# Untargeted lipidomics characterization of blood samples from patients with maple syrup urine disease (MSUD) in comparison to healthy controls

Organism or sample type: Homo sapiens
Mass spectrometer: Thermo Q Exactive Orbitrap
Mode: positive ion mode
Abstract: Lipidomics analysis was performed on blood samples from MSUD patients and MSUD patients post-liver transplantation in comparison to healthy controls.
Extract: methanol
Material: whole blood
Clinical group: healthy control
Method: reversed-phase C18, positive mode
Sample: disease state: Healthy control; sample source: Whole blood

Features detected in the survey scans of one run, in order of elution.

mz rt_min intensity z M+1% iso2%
327.078 2.17 2.5e4 - - -
316.212 2.17 2.5e4 - - -
804.574 2.19 2.6e5 1 47 -
462.415 2.19 2.6e5 1 30 -
872.564 2.19 1.3e5 1 43 -
467.371 2.19 7.8e4 - - -
473.265 2.19 7.1e4 - - -
743.570 2.19 6.6e4 - - -
843.557 2.19 5.2e4 - - -
803.562 2.19 5.2e4 - - -
758.496 2.19 5.0e4 - - -
445.389 2.19 4.8e4 - - -
483.345 2.19 3.7e4 - - -
745.521 2.19 3.4e4 - - -
343.154 2.19 3.2e4 - - -
447.347 2.19 3.0e4 - - -
956.526 2.21 2.3e5 - - -
932.526 2.21 2.0e5 - - -
786.528 2.21 1.5e5 1 44 -
850.521 2.21 1.2e5 1 50 -
770.532 2.21 1.1e5 1 48 -
760.511 2.21 4.6e4 - - -
519.380 2.21 3.7e4 - - -
166.159 2.21 2.4e4 - - -
149.023 2.23 2.7e5 - - -
418.389 2.23 1.4e5 1 31 -
844.569 2.23 1.4e5 1 47 -
399.346 2.23 6.4e4 - - -
399.326 2.25 1.7e5 - - -
982.541 2.25 9.3e4 - - -
802.522 2.25 9.2e4 - - -
423.346 2.25 9.0e4 - - -
748.546 2.25 6.5e4 - - -
342.337 2.25 4.7e4 - - -
819.518 2.27 2.7e5 1 55 -
217.105 2.27 2.7e5 - - -
251.128 2.27 2.6e5 - - -
476.374 2.27 2.5e5 1 31 -
157.170 2.27 2.1e5 - - -
786.491 2.27 1.6e5 - - -
454.293 2.27 1.4e5 - - -
154.142 2.27 1.2e5 - - -
746.532 2.27 9.3e4 1 43 -
261.148 2.27 9.2e4 - - -
958.539 2.27 9.1e4 - - -
689.474 2.27 7.9e4 - - -
190.050 2.27 7.8e4 - - -
837.546 2.27 7.4e4 - - -
822.525 2.27 7.4e4 1 44 -
384.335 2.27 7.3e4 - - -
374.363 2.27 6.8e4 - - -
357.336 2.27 6.5e4 - - -
245.186 2.27 6.3e4 - - -
490.389 2.27 5.6e4 - - -
186.113 2.27 3.5e4 - - -
424.364 2.27 2.8e4 - - -
463.378 2.30 3.0e5 - - -
416.373 2.30 3.0e5 1 26 -
778.619 2.30 2.5e5 1 56 -
876.643 2.30 2.2e5 1 43 23
231.159 2.30 1.7e5 - - -
221.111 2.30 1.6e5 - - -
521.432 2.30 1.4e5 - - -
147.065 2.30 1.2e5 - - -
189.112 2.30 1.1e5 - - -
129.055 2.30 1.1e5 - - -
852.539 2.30 9.0e4 1 61 -
806.558 2.30 8.8e4 - - -
659.513 2.30 7.5e4 - - -
742.501 2.30 6.7e4 - - -
171.102 2.30 6.7e4 - - -
698.475 2.30 6.5e4 - - -
724.491 2.30 6.4e4 - - -
716.487 2.30 5.3e4 - - -
181.170 2.30 4.1e4 - - -
740.487 2.30 3.6e4 - - -
758.221 2.30 3.5e4 - - -
255.232 2.30 3.1e4 - - -
255.159 2.30 3.1e4 - - -
205.111 2.30 3.0e4 - - -
344.227 2.30 2.7e4 - - -
794.530 2.32 3.0e5 1 52 -
763.605 2.32 2.9e5 1 47 -
478.178 2.32 1.9e5 - - -
552.483 2.32 1.1e5 - - -
824.541 2.32 1.1e5 1 41 -
456.404 2.32 1.0e5 - - -
854.553 2.32 6.6e4 - - -
778.501 2.32 6.3e4 - - -
834.612 2.32 4.7e4 - - -
828.536 2.34 2.4e5 1 43 -
776.542 2.34 2.3e5 1 48 -
822.562 2.34 1.9e5 - - -
828.574 2.34 1.6e5 1 49 -
826.557 2.34 1.4e5 1 59 -
508.458 2.34 1.0e5 - - -
762.505 2.34 7.6e4 - - -
866.588 2.34 5.9e4 - - -
261.131 2.34 5.2e4 - - -
158.154 2.34 5.0e4 - - -
